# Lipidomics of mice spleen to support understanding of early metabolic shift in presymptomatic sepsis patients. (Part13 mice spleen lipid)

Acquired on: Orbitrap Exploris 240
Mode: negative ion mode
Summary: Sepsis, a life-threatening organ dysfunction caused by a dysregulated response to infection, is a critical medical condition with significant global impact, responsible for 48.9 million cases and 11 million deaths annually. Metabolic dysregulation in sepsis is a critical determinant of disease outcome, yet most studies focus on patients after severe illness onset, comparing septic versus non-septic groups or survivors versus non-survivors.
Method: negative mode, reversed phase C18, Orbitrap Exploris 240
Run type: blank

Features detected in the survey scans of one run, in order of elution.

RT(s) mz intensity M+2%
983 535.289 2.4e4 -
983 792.860 2.3e4 -
983 705.821 2.1e4 -
983 523.850 2.1e4 -
984 354.910 3.1e4 -
984 835.617 2.4e4 -
985 988.702 2.9e4 -
985 515.114 2.3e4 -
986 854.830 2.4e4 -
987 657.827 2.9e4 -
987 782.831 2.8e4 -
987 653.814 2.2e4 -
987 576.175 2.1e4 -
987 698.798 2.2e4 -
988 488.829 3.1e4 -
988 731.833 2.7e4 -
988 521.854 2.7e4 -
988 520.839 2.1e4 -
989 546.843 2.3e4 -
989 525.144 2.2e4 -
990 383.189 2.3e4 -
990 699.808 2.5e4 -
991 809.778 3.4e4 -
991 945.651 3.3e4 -
991 312.875 2.5e4 -
991 876.762 2.1e4 -
992 485.886 2.4e4 -
992 661.841 2.3e4 -
992 272.959 2.7e4 -
992 456.879 2.3e4 -
993 808.776 3.3e4 -
993 987.697 3.3e4 -
993 556.874 2.4e4 -
993 659.825 2.4e4 -
994 776.814 3.8e4 -
994 946.653 2.3e4 -
994 422.230 2.2e4 -
994 921.712 2.5e4 -
994 290.873 2.4e4 -
995 615.844 2.4e4 -
996 531.883 4.6e4 -
996 455.863 2.8e4 -
998 385.879 4.4e4 -
998 870.804 3.2e4 -
998 792.789 2.8e4 -
998 841.796 2.5e4 -
998 848.814 2.3e4 -
998 515.113 2.8e4 -
998 608.331 2.2e4 -
999 624.862 3.6e4 -
999 497.846 2.4e4 -
1000 517.841 2.1e4 -
1001 803.832 2.2e4 -
1002 598.854 4.6e4 -
1002 364.939 2.9e4 -
1002 611.832 2.8e4 -
1002 844.801 2.7e4 -
1002 714.774 2.2e4 -
1002 946.654 2.9e4 -
1002 988.702 2.5e4 -
1002 218.817 2.2e4 -
1003 498.916 4.0e4 -
1003 740.846 3.2e4 -
1003 772.801 2.8e4 -
1003 301.863 2.6e4 -
1004 498.847 2.2e4 -
1004 341.913 2.5e4 -
1004 517.112 2.3e4 -
1005 705.821 3.2e4 -
1005 488.886 2.5e4 -
1005 475.175 2.5e4 -
1006 574.177 2.5e4 -
1008 633.821 2.9e4 -
1008 632.808 2.1e4 -
1008 292.870 2.1e4 -
1009 651.877 2.6e4 -
1009 221.903 2.6e4 -
1009 273.918 2.3e4 -
1009 617.227 2.2e4 -
1009 341.109 2.1e4 -
1010 216.937 4.6e4 -
1010 634.890 3.0e4 -
1010 798.806 2.8e4 -
1010 544.185 2.7e4 -
1010 656.814 3.2e4 -
1010 265.886 2.8e4 -
1010 597.135 2.1e4 -
1011 708.826 5.5e4 -
1011 609.558 4.6e4 -
1011 420.899 3.0e4 -
1011 233.155 2.9e4 -
1011 494.836 2.9e4 -
1011 698.797 2.8e4 -
1011 337.205 2.7e4 -
1011 659.825 2.6e4 -
1011 459.327 2.6e4 -
1011 495.109 2.5e4 -
1011 611.831 2.5e4 -
1011 430.860 2.2e4 -
1011 513.170 2.2e4 -
1011 537.858 2.1e4 -
1012 463.896 5.1e4 -
1012 631.821 2.9e4 -
1012 228.963 2.8e4 -
1012 802.817 2.5e4 -
1012 666.060 2.4e4 -
1012 571.869 2.2e4 -
1012 271.228 2.2e4 -
1012 312.875 2.1e4 -
1012 599.870 5.0e4 -
1012 344.135 4.4e4 -
1012 344.884 4.4e4 -
1012 724.802 3.7e4 -
1012 589.841 3.6e4 -
1012 854.831 3.4e4 -
1012 402.885 3.3e4 -
1012 438.874 3.2e4 -
1012 564.820 3.0e4 -
1012 517.842 2.6e4 -
1012 456.879 2.6e4 -
1012 288.858 2.5e4 -
1012 258.876 2.2e4 -
1012 1102.880 2.1e4 -
1012 558.810 2.1e4 -
1013 610.560 3.2e4 -
1013 566.835 2.9e4 -
1013 792.860 2.8e4 -
1013 634.823 2.8e4 -
1013 360.857 2.7e4 -
1013 359.875 2.2e4 -
1014 581.527 4.2e4 -
1014 569.847 2.9e4 -
1014 565.834 2.7e4 -
1014 642.836 2.6e4 -
1014 405.267 2.2e4 -
1014 449.312 4.4e4 -
1014 689.848 3.0e4 -
1014 387.876 2.1e4 -
1015 556.874 3.4e4 -
1015 702.810 2.6e4 -
1015 773.809 2.3e4 -
1017 677.546 2.1e4 -
1018 987.697 3.0e4 -
1018 489.214 2.5e4 -
1018 596.839 2.2e4 -
1018 803.832 3.0e4 -
1018 295.955 2.6e4 -
1018 495.848 2.4e4 -
1018 311.934 2.1e4 -
1019 396.891 2.5e4 -
1019 515.113 2.1e4 -
1021 320.875 3.5e4 -
1021 496.832 2.2e4 -
1021 404.882 2.3e4 -
1021 488.887 2.2e4 -
1021 386.861 2.1e4 -
1022 447.919 2.4e4 -
1022 717.784 2.3e4 -
1022 290.873 2.1e4 -
1023 282.941 2.2e4 -
1023 679.818 2.5e4 -
1023 293.885 2.1e4 -
1023 836.770 2.1e4 -
1024 860.777 3.0e4 -
1024 350.928 2.7e4 -
1024 381.867 2.2e4 -
1025 369.904 2.9e4 -
1025 286.922 2.2e4 -
1025 720.791 2.9e4 -
1025 317.892 2.5e4 -
1025 547.856 2.2e4 -
1025 537.858 2.2e4 -
1026 516.826 2.3e4 -
1026 513.169 2.1e4 -
1027 701.809 3.2e4 -
1027 834.772 2.9e4 -
1027 588.826 2.3e4 -
1027 642.837 2.2e4 -
1027 562.823 2.9e4 -
1027 340.899 2.1e4 -
1028 988.701 3.4e4 -
1028 727.812 2.6e4 -
1029 653.816 3.2e4 -
1029 659.825 3.0e4 -
1029 453.867 2.7e4 -
1029 535.289 2.5e4 -
1029 234.912 2.4e4 -
1029 416.846 2.2e4 -
1029 341.108 2.1e4 -
1030 721.802 2.9e4 -
1030 456.132 2.3e4 -
1031 384.897 2.2e4 -
1031 725.816 2.6e4 -
1031 799.820 2.4e4 -
1032 657.828 3.2e4 -
1033 766.784 2.9e4 -
1033 773.810 2.4e4 -
1033 410.812 2.7e4 -
1033 808.835 2.6e4 -
1033 239.067 2.2e4 -
